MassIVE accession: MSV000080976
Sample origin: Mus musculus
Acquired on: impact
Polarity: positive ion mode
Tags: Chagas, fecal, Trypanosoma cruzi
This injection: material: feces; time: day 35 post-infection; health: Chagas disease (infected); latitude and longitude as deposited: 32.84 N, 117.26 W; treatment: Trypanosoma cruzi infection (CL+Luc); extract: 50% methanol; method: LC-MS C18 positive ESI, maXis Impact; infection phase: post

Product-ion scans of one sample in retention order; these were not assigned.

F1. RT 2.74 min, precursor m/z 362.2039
84.0500 : 28%
86.1018 : 100%
101.0762 : 20%
102.0601 : 30%
110.0758 : 21%
130.0914 : 23%
132.1062 : 36%
140.0749 : 79%
159.0811 : 19%
168.0692 : 21%
197.1305 : 44%
203.1065 : 100%
231.1022 : 20%
243.1375 : 38%

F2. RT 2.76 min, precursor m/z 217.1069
84.0869 : 2%
86.1013 : 3%
103.0588 : 4%
115.0581 : 3%
120.0848 : 10%
130.0710 : 3%
143.0768 : 11%
144.0853 : 100%
145.0878 : 9%
155.0648 : 5%
169.0805 : 2%
175.1230 : 4%

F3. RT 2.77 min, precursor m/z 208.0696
116.0538 : 11%
134.0645 : 16%
144.0489 : 23%
148.0436 : 5%
162.0591 : 100%
163.0622 : 5%

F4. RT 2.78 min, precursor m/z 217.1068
84.0854 : 4%
86.1016 : 4%
103.0595 : 7%
110.0774 : 4%
117.0619 : 3%
117.0742 : 3%
120.0861 : 11%
128.0531 : 4%
130.0700 : 4%
143.0766 : 11%
144.0844 : 100%
145.0878 : 6%
155.0662 : 4%
162.0561 : 5%

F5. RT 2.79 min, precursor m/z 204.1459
84.0876 : 7%
91.0585 : 2%
92.0541 : 3%
103.0592 : 13%
105.0494 : 3%
106.0699 : 3%
116.0541 : 19%
120.0854 : 27%
130.0922 : 2%
134.0638 : 20%
144.0490 : 29%
148.0434 : 9%
160.0455 : 3%
162.0588 : 100%

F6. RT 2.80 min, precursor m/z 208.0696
92.0547 : 2%
116.0541 : 13%
134.0644 : 18%
144.0488 : 26%
145.0521 : 2%
148.0436 : 8%
162.0592 : 100%
163.0623 : 7%

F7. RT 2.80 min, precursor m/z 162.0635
79.0601 : 4%
89.0441 : 40%
90.0461 : 3%
91.0592 : 4%
105.0499 : 5%
106.0697 : 7%
107.0543 : 16%
116.0542 : 100%
117.0588 : 10%
133.0566 : 9%
134.0647 : 42%
135.0672 : 3%
144.0493 : 65%
145.0529 : 6%

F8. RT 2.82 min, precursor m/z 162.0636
79.0600 : 3%
89.0437 : 44%
90.0463 : 4%
91.0593 : 4%
105.0494 : 5%
106.0698 : 6%
107.0542 : 15%
116.0541 : 100%
117.0589 : 11%
133.0569 : 8%
134.0647 : 38%
144.0492 : 58%
145.0528 : 5%

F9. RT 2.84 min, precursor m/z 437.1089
162.0596 : 26%
163.0630 : 3%
190.0544 : 3%
208.0646 : 8%
230.0458 : 100%
231.0489 : 13%
246.0097 : 2%
264.0213 : 5%
282.0312 : 16%
283.0350 : 2%
300.0415 : 3%

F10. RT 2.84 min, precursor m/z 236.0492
84.0860 : 7%
86.1029 : 9%
110.0756 : 7%
116.0512 : 7%
120.0843 : 9%
134.0632 : 19%
144.0487 : 18%
146.0639 : 7%
161.0515 : 8%
162.0587 : 100%
163.0632 : 11%
210.0471 : 12%
220.0306 : 10%
228.0571 : 12%

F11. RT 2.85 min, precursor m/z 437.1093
162.0592 : 24%
163.0628 : 3%
190.0534 : 3%
208.0642 : 5%
230.0461 : 100%
231.0495 : 12%
246.0113 : 2%
264.0217 : 5%
282.0315 : 12%
283.0350 : 2%
300.0418 : 2%

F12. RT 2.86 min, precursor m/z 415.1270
162.0594 : 100%
163.0625 : 11%
190.0539 : 22%
191.0573 : 3%
208.0644 : 42%
209.0677 : 5%

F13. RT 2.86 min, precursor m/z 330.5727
162.0595 : 100%
163.0621 : 10%
190.0545 : 6%
202.0219 : 8%
210.0473 : 8%
220.0314 : 10%
228.0578 : 7%
229.1587 : 7%
238.0418 : 13%
254.0373 : 6%
256.0531 : 13%
264.0210 : 17%
282.0317 : 40%
300.0424 : 6%

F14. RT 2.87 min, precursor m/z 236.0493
84.0875 : 9%
86.1019 : 10%
116.0541 : 11%
130.0906 : 6%
134.0632 : 7%
144.0507 : 10%
147.1182 : 6%
162.0595 : 100%
163.0640 : 6%
190.0558 : 5%
202.0206 : 5%
210.0489 : 9%
220.0314 : 7%
228.0586 : 8%

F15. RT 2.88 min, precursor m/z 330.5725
144.0488 : 6%
162.0594 : 100%
163.0622 : 9%
202.0221 : 7%
210.0484 : 8%
220.0315 : 10%
228.0583 : 6%
238.0415 : 14%
246.0107 : 6%
254.0375 : 8%
256.0527 : 15%
264.0217 : 14%
282.0319 : 38%
300.0423 : 5%

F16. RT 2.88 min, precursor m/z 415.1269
162.0593 : 100%
163.0624 : 11%
190.0539 : 23%
191.0573 : 3%
208.0644 : 40%
209.0673 : 4%

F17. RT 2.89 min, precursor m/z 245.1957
84.0865 : 10%
86.1023 : 81%
130.0908 : 8%
134.0649 : 14%
144.0483 : 13%
155.1225 : 12%
162.0590 : 100%
192.0361 : 8%
202.0215 : 9%
210.0484 : 22%
220.0338 : 14%
228.0575 : 15%
236.0250 : 8%
238.0418 : 29%

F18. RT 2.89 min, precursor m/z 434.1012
86.1021 : 8%
120.0859 : 9%
162.0591 : 60%
163.0619 : 8%
187.1485 : 7%
190.0543 : 10%
208.0641 : 16%
217.1218 : 15%
230.0459 : 100%
231.0483 : 6%
264.0208 : 11%
282.0315 : 32%
283.0357 : 5%
300.0398 : 6%

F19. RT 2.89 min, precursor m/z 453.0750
84.0866 : 11%
86.1018 : 54%
120.0849 : 15%
129.1065 : 11%
136.0796 : 18%
162.0588 : 41%
166.0902 : 9%
190.0534 : 13%
208.0638 : 14%
245.1155 : 13%
245.1898 : 100%
246.1917 : 13%
264.0189 : 12%
282.0322 : 44%

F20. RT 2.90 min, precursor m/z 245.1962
69.0764 : 9%
84.0866 : 12%
86.1018 : 100%
87.1040 : 5%
102.0969 : 6%
129.1075 : 5%
130.0897 : 5%
155.1217 : 9%
162.0590 : 33%
192.0371 : 5%
209.1029 : 5%
210.0461 : 6%
228.0586 : 5%
238.0420 : 6%

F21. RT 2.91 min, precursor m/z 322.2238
86.1023 : 11%
110.0756 : 10%
120.0844 : 9%
151.1273 : 84%
162.0590 : 14%
234.2007 : 14%
235.1843 : 44%
276.2102 : 18%
278.1368 : 11%
278.2260 : 100%
279.2301 : 17%
280.2052 : 46%
281.2104 : 9%
304.2043 : 8%

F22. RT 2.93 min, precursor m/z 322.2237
86.1014 : 13%
110.0758 : 9%
151.1275 : 100%
152.1300 : 11%
234.1984 : 18%
235.1849 : 46%
260.1255 : 10%
276.2104 : 20%
278.1360 : 27%
278.2255 : 100%
279.2288 : 17%
280.1702 : 9%
280.2045 : 43%
303.1302 : 9%

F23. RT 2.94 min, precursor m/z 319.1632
110.0760 : 6%
150.0592 : 5%
151.1272 : 16%
173.1316 : 5%
231.0800 : 23%
233.1420 : 8%
235.1825 : 8%
259.1221 : 28%
277.1326 : 100%
278.1349 : 11%
278.2256 : 15%
280.2048 : 6%
284.1168 : 12%
302.1276 : 35%

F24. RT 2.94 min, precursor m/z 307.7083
70.0720 : 44%
72.0867 : 38%
84.0859 : 39%
86.1019 : 100%
110.0756 : 57%
127.0911 : 48%
129.1071 : 35%
130.0906 : 45%
147.1167 : 61%
175.1231 : 98%
187.1474 : 55%
244.1677 : 62%
272.1753 : 62%
301.1914 : 60%

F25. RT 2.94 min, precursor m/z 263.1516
70.0710 : 8%
72.0870 : 19%
84.0863 : 7%
103.0591 : 11%
104.0586 : 7%
116.0750 : 18%
120.0853 : 100%
121.0884 : 9%
145.0331 : 15%
170.0657 : 7%
177.0607 : 20%
203.0494 : 6%
221.0602 : 10%
247.0727 : 5%

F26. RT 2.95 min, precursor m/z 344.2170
72.0868 : 21%
84.0868 : 31%
86.1016 : 72%
110.0762 : 100%
116.0758 : 23%
129.1074 : 34%
130.0920 : 34%
136.0805 : 21%
141.1083 : 25%
147.1169 : 37%
173.1322 : 21%
183.1168 : 20%
186.1274 : 19%
200.1427 : 17%

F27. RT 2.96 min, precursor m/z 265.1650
70.0709 : 5%
72.0868 : 24%
84.0860 : 3%
103.0596 : 9%
110.0760 : 4%
116.0751 : 15%
120.0855 : 100%
121.0890 : 7%
145.0326 : 6%
166.0908 : 10%
177.0658 : 9%
203.0494 : 4%
221.0601 : 10%
247.0723 : 5%

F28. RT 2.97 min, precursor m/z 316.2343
72.0872 : 12%
86.1019 : 28%
110.0763 : 13%
129.1074 : 9%
150.0598 : 9%
159.1168 : 17%
171.1540 : 11%
173.1336 : 15%
231.0803 : 32%
233.1417 : 9%
259.1220 : 41%
277.1325 : 100%
284.1188 : 11%
302.1279 : 35%

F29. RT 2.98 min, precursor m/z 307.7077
70.0710 : 35%
72.0859 : 30%
84.0869 : 30%
86.1019 : 89%
110.0759 : 100%
120.0863 : 38%
129.1075 : 38%
130.0919 : 32%
147.1172 : 32%
162.0604 : 39%
175.1230 : 69%
201.1273 : 36%
221.1688 : 39%
264.2093 : 45%

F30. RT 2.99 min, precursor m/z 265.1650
70.0710 : 3%
72.0868 : 32%
103.0586 : 9%
110.0767 : 4%
116.0751 : 10%
120.0856 : 100%
121.0885 : 8%
131.0537 : 2%
149.0650 : 2%
166.0905 : 11%
221.0582 : 3%
